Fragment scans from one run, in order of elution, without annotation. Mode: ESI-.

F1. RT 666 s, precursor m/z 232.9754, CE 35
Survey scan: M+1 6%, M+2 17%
48.953 10
59.013 999
60.017 11
61.018 15
87.982 35
89.056 12
131.972 22
225.224 13

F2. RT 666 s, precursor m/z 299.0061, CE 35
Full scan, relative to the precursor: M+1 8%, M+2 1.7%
59.013 999
68.995 17
75.952 12
89.021 42
96.894 12
101.954 14
132.982 20
145.057 14
174.992 269
217.002 397
270.082 15
284.910 13
286.309 15

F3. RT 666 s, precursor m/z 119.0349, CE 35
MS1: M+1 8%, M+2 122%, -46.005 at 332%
59.013 999

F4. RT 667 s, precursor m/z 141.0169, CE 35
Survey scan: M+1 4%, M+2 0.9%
59.013 999

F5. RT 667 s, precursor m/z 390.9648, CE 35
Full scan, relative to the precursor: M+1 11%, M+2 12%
59.013 673
104.901 12
132.981 33
174.992 367
186.989 17
188.984 14
217.002 999
232.975 17
290.027 11
302.968 23
309.695 12

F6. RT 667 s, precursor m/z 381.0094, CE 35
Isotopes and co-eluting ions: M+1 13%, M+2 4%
59.013 505
152.113 12
174.992 252
185.206 14
217.002 999
256.997 18

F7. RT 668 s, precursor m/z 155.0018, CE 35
59.013 999

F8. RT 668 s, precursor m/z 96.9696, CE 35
41.003 13
41.998 27
76.970 26
78.959 999
79.957 23
96.969 51
96.972 16

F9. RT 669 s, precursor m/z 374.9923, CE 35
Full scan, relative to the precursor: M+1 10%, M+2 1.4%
59.013 689
78.959 19
132.981 16
143.972 10
161.983 11
174.992 436
210.909 10
217.002 999
218.006 11
226.981 16
374.992 13

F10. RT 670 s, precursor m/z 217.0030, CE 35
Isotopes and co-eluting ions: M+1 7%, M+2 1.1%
59.013 999
132.981 13
174.992 54
217.002 12

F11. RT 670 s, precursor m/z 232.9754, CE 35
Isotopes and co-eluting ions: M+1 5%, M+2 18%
59.013 999
154.947 15
188.985 13

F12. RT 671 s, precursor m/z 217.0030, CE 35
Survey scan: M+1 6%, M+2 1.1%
56.088 14
59.013 999
60.017 473
82.038 14
148.138 15
172.178 15
174.992 20
175.995 62

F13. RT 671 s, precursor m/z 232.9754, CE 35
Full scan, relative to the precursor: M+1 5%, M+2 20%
59.013 999
61.018 24
87.064 12
87.982 36
131.972 18

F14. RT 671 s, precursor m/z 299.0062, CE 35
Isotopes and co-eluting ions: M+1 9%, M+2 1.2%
59.013 999
61.919 14
68.995 13
89.021 51
89.117 12
112.985 15
132.982 16
159.807 15
174.992 224
192.898 12
217.002 317

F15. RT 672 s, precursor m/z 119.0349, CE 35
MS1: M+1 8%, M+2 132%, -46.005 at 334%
59.013 999

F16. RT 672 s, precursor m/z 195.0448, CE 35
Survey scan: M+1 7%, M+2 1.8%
59.013 378
60.053 93
61.059 107
68.995 999
87.042 78
88.015 211
88.048 249
89.021 397
89.054 96
101.001 165
112.015 162
112.985 261
113.021 344
114.027 261

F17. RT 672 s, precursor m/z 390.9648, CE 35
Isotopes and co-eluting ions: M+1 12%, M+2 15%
54.993 14
59.013 630
61.988 10
132.982 13
174.992 347
186.989 19
217.002 999
218.005 14
232.974 16
237.819 12
302.967 20
321.707 13

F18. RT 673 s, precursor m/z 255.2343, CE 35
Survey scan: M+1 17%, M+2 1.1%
59.014 447
78.959 999
80.020 413
135.145 401
197.117 443

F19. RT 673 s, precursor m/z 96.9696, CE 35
41.998 20
58.935 12
76.970 29
78.959 999
79.957 27
96.969 55

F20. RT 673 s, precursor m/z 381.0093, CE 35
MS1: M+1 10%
59.013 464
87.098 13
129.001 17
174.992 276
199.819 13
217.002 999
300.317 15
349.122 13

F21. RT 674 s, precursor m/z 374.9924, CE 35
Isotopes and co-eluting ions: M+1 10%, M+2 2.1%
59.013 672
78.959 19
132.982 18
161.982 11
174.992 416
210.909 13
217.002 999
226.981 18

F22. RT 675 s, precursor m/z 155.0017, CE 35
59.013 999
76.970 14

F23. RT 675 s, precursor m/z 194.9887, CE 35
59.013 382
60.053 115
61.059 118
68.995 999
87.042 89
88.015 186
88.048 315
89.021 427
89.054 105
101.001 155
112.015 208
112.985 279
113.021 396
114.027 288

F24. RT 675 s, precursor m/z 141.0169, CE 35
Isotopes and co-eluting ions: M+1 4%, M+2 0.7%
59.013 999

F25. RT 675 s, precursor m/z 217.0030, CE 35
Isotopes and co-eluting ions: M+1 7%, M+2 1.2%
59.013 999
132.981 14
174.992 54
217.002 11

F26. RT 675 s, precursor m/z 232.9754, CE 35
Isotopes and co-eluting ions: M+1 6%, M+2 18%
59.013 999
154.947 13
188.985 11

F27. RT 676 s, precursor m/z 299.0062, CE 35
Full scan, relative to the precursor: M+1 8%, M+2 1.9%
48.046 12
48.998 12
59.013 999
89.021 58
112.082 12
112.985 36
132.982 20
166.016 18
174.992 226
196.067 13
217.002 395
253.002 14

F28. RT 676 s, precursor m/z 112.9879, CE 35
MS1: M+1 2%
68.995 999
112.985 11

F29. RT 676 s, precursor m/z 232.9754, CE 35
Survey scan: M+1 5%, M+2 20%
54.948 11
59.013 999
59.910 12
61.018 20
87.983 25
131.972 12
171.889 12
195.138 12

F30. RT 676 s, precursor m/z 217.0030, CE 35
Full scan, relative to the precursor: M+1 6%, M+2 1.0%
59.013 999
60.017 519
106.934 19
115.139 17
121.029 16
129.942 17
153.030 19
166.938 16
167.121 17
174.992 32
175.995 36
201.165 16

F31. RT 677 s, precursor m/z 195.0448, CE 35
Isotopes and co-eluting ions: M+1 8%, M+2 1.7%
59.013 345
60.053 121
61.059 83
68.995 999
88.015 185
88.048 242
89.021 399
89.054 67
90.027 71
101.001 98
112.015 126
112.985 175
113.021 293
114.027 244

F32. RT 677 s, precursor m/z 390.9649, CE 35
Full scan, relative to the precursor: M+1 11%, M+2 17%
59.013 629
68.083 12
174.992 379
186.989 17
190.987 13
217.003 999
218.006 16

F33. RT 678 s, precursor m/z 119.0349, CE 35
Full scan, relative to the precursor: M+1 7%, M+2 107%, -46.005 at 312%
59.013 999

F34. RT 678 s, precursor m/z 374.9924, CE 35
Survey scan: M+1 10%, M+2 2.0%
59.013 669
78.959 23
132.981 18
161.983 10
174.992 398
210.909 16
217.002 999
218.006 11
226.981 24

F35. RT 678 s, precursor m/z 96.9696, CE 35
41.003 19
41.998 25
43.904 10
60.042 12
76.970 31
78.959 999
79.957 20
96.969 56
96.972 15

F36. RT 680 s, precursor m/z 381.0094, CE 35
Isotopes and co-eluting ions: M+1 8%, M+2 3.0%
59.013 508
79.054 13
105.923 15
132.981 19
174.992 274
217.002 999
239.009 18

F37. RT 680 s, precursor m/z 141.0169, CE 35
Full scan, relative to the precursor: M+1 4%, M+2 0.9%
59.013 999

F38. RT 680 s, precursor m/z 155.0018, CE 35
59.013 999
76.970 11

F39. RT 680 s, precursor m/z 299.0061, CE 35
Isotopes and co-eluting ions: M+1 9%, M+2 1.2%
59.013 999
72.925 13
89.021 57
112.985 19
132.982 24
152.887 14
174.992 228
217.002 381

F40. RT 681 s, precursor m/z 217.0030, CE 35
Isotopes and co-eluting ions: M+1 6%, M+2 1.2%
59.013 999
132.981 12
174.992 55
217.002 13

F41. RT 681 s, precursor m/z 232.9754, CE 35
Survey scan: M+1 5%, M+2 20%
59.013 999
154.947 11
188.985 12

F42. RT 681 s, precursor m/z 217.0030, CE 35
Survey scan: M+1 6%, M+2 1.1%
43.968 21
59.013 999
60.017 515
108.940 18
175.995 36

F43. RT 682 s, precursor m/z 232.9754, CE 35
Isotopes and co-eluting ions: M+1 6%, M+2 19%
59.013 999
61.018 14
87.982 35
131.972 15

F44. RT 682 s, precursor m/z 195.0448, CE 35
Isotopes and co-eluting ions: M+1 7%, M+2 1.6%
59.013 493
60.053 152
61.059 130
68.995 999
78.959 72
88.015 177
88.048 229
89.021 450
89.054 99
101.002 119
112.014 157
112.985 280
113.021 343
114.027 239

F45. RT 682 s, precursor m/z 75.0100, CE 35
47.872 130
47.937 130
50.728 160
53.378 153
54.919 124
58.175 132
63.189 135
72.599 139
75.008 999

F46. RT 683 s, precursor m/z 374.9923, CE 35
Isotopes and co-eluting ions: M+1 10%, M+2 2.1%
59.013 702
77.923 11
78.959 31
132.982 14
143.972 19
144.978 18
162.989 10
174.992 420
210.909 36
217.002 999
218.005 12
221.155 13
226.981 28
236.105 18

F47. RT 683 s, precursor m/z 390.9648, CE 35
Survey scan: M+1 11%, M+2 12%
59.013 596
75.929 13
90.020 14
132.982 15
174.992 346
186.989 21
217.002 999
218.005 20
232.976 27
239.003 12
333.277 12

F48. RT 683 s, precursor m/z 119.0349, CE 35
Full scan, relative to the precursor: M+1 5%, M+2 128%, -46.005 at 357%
59.013 999

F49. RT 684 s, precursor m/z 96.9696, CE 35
41.998 21
69.034 12
71.052 10
76.970 38
78.959 999
79.957 24
96.969 57

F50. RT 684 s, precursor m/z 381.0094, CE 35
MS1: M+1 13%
59.013 534
77.065 16
174.992 291
217.002 999

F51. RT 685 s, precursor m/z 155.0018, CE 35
59.013 999
76.970 12

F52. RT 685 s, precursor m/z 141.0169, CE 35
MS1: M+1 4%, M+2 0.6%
59.013 999

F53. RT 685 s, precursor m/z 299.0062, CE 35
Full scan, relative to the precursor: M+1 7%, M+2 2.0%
59.013 999
68.995 26
89.021 61
108.137 14
112.985 20
132.981 29
148.983 24
174.992 241
204.844 18
217.002 373

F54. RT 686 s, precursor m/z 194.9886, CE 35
59.013 426
60.053 156
61.059 93
68.995 999
87.042 74
88.015 198
88.048 242
89.021 413
89.054 114
101.002 126
112.014 165
112.985 246
113.021 416
114.027 270

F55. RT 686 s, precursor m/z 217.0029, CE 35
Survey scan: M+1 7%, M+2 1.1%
59.013 999
132.981 12
174.992 54
217.002 14

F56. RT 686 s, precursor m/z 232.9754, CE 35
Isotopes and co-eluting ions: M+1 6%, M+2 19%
59.013 999
154.947 11

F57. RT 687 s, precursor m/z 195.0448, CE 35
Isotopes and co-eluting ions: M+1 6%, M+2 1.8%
59.013 405
60.053 113
61.059 130
68.995 999
87.042 99
88.015 215
88.048 243
89.021 364
89.054 100
101.001 112
112.015 153
112.985 209
113.021 346
114.027 280

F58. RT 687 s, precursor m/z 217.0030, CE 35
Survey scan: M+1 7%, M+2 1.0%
59.013 999
60.017 528
163.911 24
175.995 64

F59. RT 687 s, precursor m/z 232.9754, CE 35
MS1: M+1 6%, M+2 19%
55.976 10
59.013 999
61.018 30
87.982 33
131.972 21
168.151 10
177.093 14

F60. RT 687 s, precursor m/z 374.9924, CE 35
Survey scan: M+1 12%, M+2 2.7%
59.013 651
78.959 29
132.981 17
143.972 13
174.992 393
201.025 12
210.909 33
217.002 999
218.005 13
226.981 21
236.104 13

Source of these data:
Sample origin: Homo sapiens
MS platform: Thermo Orbitrap Fusion Lumos Tribrid
Time: day 28 after CAR T infusion
Method: HILIC negative
Clinical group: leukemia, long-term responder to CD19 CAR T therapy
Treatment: CD19 CAR T cell therapy
Material: bone marrow serum
This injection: outcome: Long-term responders
Title: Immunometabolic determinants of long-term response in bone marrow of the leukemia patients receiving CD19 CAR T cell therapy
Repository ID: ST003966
